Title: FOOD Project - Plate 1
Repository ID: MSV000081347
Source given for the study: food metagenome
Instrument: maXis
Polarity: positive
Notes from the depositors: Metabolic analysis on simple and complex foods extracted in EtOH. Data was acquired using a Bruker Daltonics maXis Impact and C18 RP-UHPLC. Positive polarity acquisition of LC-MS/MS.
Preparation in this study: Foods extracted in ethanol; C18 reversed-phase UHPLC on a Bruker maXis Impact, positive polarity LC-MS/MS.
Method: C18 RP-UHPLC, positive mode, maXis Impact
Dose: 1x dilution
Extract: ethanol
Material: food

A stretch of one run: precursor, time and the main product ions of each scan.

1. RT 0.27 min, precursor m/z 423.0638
80.9482 47
185.0421 96
203.0530 252
365.1053 999
366.1088 141

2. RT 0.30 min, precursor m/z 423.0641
80.9482 52
185.0428 79
203.0528 284
365.1056 999
366.1100 134

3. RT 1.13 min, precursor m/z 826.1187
188.0711 292
189.0746 46
205.0977 202
622.0282 999
623.0321 141

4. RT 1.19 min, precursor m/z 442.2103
147.0869 46
177.0547 83
221.0811 999
222.0851 87
281.1490 464
282.1528 101
442.2080 52

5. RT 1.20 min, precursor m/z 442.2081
147.0928 67
221.0810 999
222.0848 132
281.1496 642
282.1556 106
442.2069 48

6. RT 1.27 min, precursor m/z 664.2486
86.0967 36
145.0300 45
148.0640 44
162.0569 62
202.1094 48
220.1196 58
291.0990 45
502.1929 140
540.0066 45
621.9277 37
622.0298 898
623.0297 98
664.2462 999

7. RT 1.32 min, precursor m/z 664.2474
121.0281 23
148.0626 59
162.0615 18
220.1207 57
291.0963 17
382.1731 16
502.1929 169
503.1953 31
621.9395 24
622.0297 352
623.0340 72
664.2468 999

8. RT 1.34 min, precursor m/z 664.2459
148.0625 72
220.1183 59
421.2100 24
502.1918 120
540.0022 23
558.0137 24
622.0258 481
623.0369 49
664.2471 999

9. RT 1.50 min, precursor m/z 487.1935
102.0921 55
148.0612 267
160.0596 45
202.1089 98
220.1199 243
485.3568 90
487.1955 999

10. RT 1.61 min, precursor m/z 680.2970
255.1077 80
312.1295 40
369.1491 36
435.1979 39
452.2263 44
453.2321 31
517.2340 100
622.0326 158
680.3001 999

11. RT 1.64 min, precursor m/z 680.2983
229.0785 29
230.1126 35
255.1092 106
312.1282 30
385.1846 52
425.1771 40
435.2017 60
452.2234 86
517.2313 87
622.0322 170
680.3011 999

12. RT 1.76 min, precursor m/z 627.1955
120.0847 44
166.0847 57
240.0542 84
333.0768 45
351.0865 531
352.0771 86
369.0988 80
477.9997 53
542.0070 93
623.0289 58
624.0334 999
625.0327 179
627.1909 71

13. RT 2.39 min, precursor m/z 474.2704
109.0279 41
129.0722 51
147.0796 56
149.0956 153
163.1108 89
165.0898 116
167.1067 89
173.0942 70
191.1056 246
209.1217 78
251.0932 163
253.1441 386
254.1494 155
474.2706 999

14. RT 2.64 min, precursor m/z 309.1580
129.0265 368
151.0397 240
169.0509 57
173.0537 224
177.0549 64
181.0500 529
182.0516 73
225.0764 681
226.0811 116
231.0658 285
260.0682 170
275.0924 999
276.0952 170
280.1238 145

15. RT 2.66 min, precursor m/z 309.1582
129.0264 373
151.0393 275
173.0532 246
181.0502 621
182.0527 72
188.0470 61
225.0763 788
226.0797 90
231.0656 312
242.0578 57
260.0682 169
275.0921 999
276.0955 162
280.1231 115

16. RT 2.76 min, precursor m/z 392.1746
149.0972 90
191.1076 120
235.1330 89
253.1439 566
254.1473 90
312.2177 999
313.2204 198

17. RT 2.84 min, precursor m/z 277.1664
117.0334 50
145.0284 373
147.0444 143
149.0598 61
177.0553 549
206.0580 101
221.0816 999

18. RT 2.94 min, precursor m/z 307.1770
119.0492 60
129.0265 49
147.0444 114
151.0397 51
175.0395 303
177.0551 102
207.0657 279
251.0921 999

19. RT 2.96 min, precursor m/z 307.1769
119.0494 72
129.0264 83
145.0287 45
147.0445 141
151.0396 67
173.0527 46
175.0394 347
177.0551 103
207.0658 300
251.0921 999

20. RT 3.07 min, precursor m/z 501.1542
86.0974 72
129.1031 102
133.0436 852
134.0462 57
147.0439 60
175.0397 299
176.0424 50
207.0655 999
208.0687 131
221.0813 56
295.0999 50
351.1078 42
382.1742 98
501.1531 203

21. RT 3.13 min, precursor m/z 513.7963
135.0443 509
148.0619 999
149.0641 70
160.0624 45
202.1090 314
220.1195 790
221.1212 58

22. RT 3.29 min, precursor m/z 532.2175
225.0767 70
251.0916 999
275.0558 45
319.0816 167
473.1446 225
474.1494 57

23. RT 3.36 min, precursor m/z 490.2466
177.0548 154
216.1229 47
221.0815 999
222.0844 138
431.1721 48

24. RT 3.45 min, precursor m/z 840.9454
226.1197 126
243.1089 105
323.1352 76
340.1620 999
341.1650 168
467.2614 98
468.2181 65
659.3911 67
717.8988 71
718.3997 69
732.9023 177
733.4057 121
806.4176 140
807.4155 69

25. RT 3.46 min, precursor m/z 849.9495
198.1211 91
226.1181 314
261.1220 94
341.1464 247
358.1733 999
359.1748 194
467.2660 121
629.3763 70
659.3846 109
726.9039 114
741.9104 177
742.4102 175
742.9182 77
824.4269 137

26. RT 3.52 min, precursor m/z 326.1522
107.0467 48
120.0456 117
164.0701 231
175.0757 48
190.0619 85
190.0985 41
193.0843 44
204.0779 76
221.0806 345
222.0831 43
263.0884 55
265.1079 999
266.1128 133
270.1128 356

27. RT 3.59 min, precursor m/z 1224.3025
147.0773 236
257.1242 431
258.1096 245
275.1344 518
385.1814 263
386.1699 179
403.1942 350
438.2717 177
514.2289 183
531.2504 623
582.2870 212
659.3861 184
840.4594 999
841.4587 443

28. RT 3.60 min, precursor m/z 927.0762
70.0675 170
145.0524 210
147.0777 187
159.0924 999
212.1055 160
226.1188 358
343.1972 410
443.2556 177
446.1693 176
563.3279 163
789.7041 214
923.0125 273
925.5072 520
927.0761 755

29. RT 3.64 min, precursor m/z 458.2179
277.0870 47
309.1127 89
366.1110 66
369.1340 250
370.1360 57
381.1341 999
382.1379 254
399.1452 351
400.1495 91
458.2183 47

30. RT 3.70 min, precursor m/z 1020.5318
207.0654 51
226.1197 41
229.1555 999
230.1591 108
268.0850 43
355.1630 72
483.2168 107
582.2869 96
659.3912 43

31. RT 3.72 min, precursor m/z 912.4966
226.1191 85
229.1554 999
230.1579 120
355.1630 73
483.2201 110
551.3666 124
582.2875 60

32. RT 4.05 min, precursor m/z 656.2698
147.0448 92
151.0387 90
179.0705 121
195.0653 999
196.0683 67
207.0657 333
208.0705 46
403.1368 41
597.1989 82
656.2713 149

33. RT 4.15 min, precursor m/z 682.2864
147.0443 91
179.0710 122
207.0658 285
221.0815 999
222.0851 130
403.1389 41
623.2139 156
624.2175 54
682.2878 174

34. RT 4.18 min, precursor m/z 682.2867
147.0448 95
179.0711 114
207.0657 297
221.0814 999
222.0846 119
623.2146 127
624.2178 41
682.2868 124

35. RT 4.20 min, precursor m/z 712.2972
147.0449 66
179.0701 115
207.0657 274
251.0921 999
252.0950 136
403.1389 50
653.2204 64
712.2976 178

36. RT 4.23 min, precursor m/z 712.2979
147.0441 53
179.0701 83
207.0660 198
251.0922 999
252.0960 155
712.2983 134

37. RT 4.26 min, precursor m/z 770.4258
70.0670 79
86.0958 138
115.0831 77
120.0807 152
129.1021 164
136.0752 91
177.0540 410
187.1089 67
207.0659 107
226.1195 150
268.0804 62
451.2329 64
768.4299 156
770.4317 999

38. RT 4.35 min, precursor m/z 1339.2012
207.0667 184
212.1393 999
213.1431 145
226.1183 209
268.0820 90
340.2018 95
354.1780 294
470.2449 94
565.3128 227
566.3122 89
595.3221 89
809.4338 129
823.4134 98
1034.5457 92

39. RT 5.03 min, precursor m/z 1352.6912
216.0980 527
287.1367 573
305.1798 272
354.1777 481
415.1927 431
452.2500 366
472.2114 303
559.2483 302
640.3046 409
658.3153 553
786.3749 999
787.3716 257
866.4747 407
1352.6989 573

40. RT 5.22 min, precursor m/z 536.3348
86.0955 54
104.1063 165
184.0738 999
185.0775 52
518.3202 56
534.3141 43
536.3347 136

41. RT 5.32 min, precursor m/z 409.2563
351.1847 39
407.2395 37
409.2569 999

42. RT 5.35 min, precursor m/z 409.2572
105.0565 77
267.0948 61
409.2571 999

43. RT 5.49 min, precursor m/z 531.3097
86.0975 66
104.1070 367
140.0688 141
184.0741 999
349.2329 43
473.2303 110
475.2439 437
476.2445 44

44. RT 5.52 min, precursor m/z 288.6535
135.0443 999
136.0476 91
138.0919 287
153.1149 40

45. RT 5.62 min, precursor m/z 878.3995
308.1266 999
309.1298 183
326.1369 164

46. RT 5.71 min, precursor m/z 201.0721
103.0543 42
115.0545 999
116.0565 71
128.0289 72
131.0496 118
133.0225 44
143.0500 335
144.0529 45
155.0609 49
171.0454 98
173.0591 60

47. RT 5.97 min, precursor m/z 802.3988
220.0373 172
337.2742 999
338.2772 225
556.3046 83

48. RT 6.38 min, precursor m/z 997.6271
104.1072 59
184.0738 111
520.3406 999
521.3439 283
522.3466 52

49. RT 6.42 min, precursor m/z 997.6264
104.1068 63
184.0739 137
520.3406 999
521.3445 290
522.3458 51

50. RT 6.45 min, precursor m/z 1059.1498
104.1072 367
483.2491 291
484.2524 54
520.3411 58
542.3224 999
543.3260 238
544.3333 51
798.9832 40
799.4837 52
1059.1511 61

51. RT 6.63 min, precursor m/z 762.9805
104.1071 999
105.1105 64
184.0743 93
313.2751 57
459.2484 226
460.2525 51
478.3300 117
485.7802 72
496.3411 87
515.3147 374
515.8173 202
516.3174 71
518.3226 250
762.9829 206

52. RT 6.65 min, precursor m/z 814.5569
104.1069 192
459.2488 424
460.2521 99
518.3223 999
519.3254 271
520.3279 46

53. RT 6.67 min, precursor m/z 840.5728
146.9821 124
339.2902 64
485.2643 403
486.2675 99
544.3379 999
545.3410 292
546.3433 49

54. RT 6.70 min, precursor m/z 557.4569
95.0860 54
109.1010 62
119.0849 75
145.1011 55
161.1347 90
175.1484 83
184.0729 98
231.2098 55
279.2339 64
303.2321 69
317.2490 62
521.4346 100
539.4475 99
557.4570 999

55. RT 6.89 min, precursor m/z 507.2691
104.1069 158
176.9925 421
184.0733 772
195.0031 999
269.0413 227
313.2746 968
314.2789 229
339.2913 124
353.2666 62
415.2227 152
433.2311 153
434.2399 63
489.2556 75
507.2712 955

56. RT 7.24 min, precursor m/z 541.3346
104.1066 140
146.9808 57
184.0708 49
341.3058 41
483.2452 60
484.2485 31
487.2768 106
506.3690 36
541.3371 999

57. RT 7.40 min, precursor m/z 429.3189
413.2794 110
414.2744 32
429.3193 999

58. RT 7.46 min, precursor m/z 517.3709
104.1070 39
125.0008 8
184.0736 121
185.0751 7
459.2486 7
517.3716 999

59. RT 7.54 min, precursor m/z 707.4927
184.0738 25
705.3698 22
705.4923 168
707.4915 999

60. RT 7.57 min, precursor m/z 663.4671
184.0715 26
663.4659 999
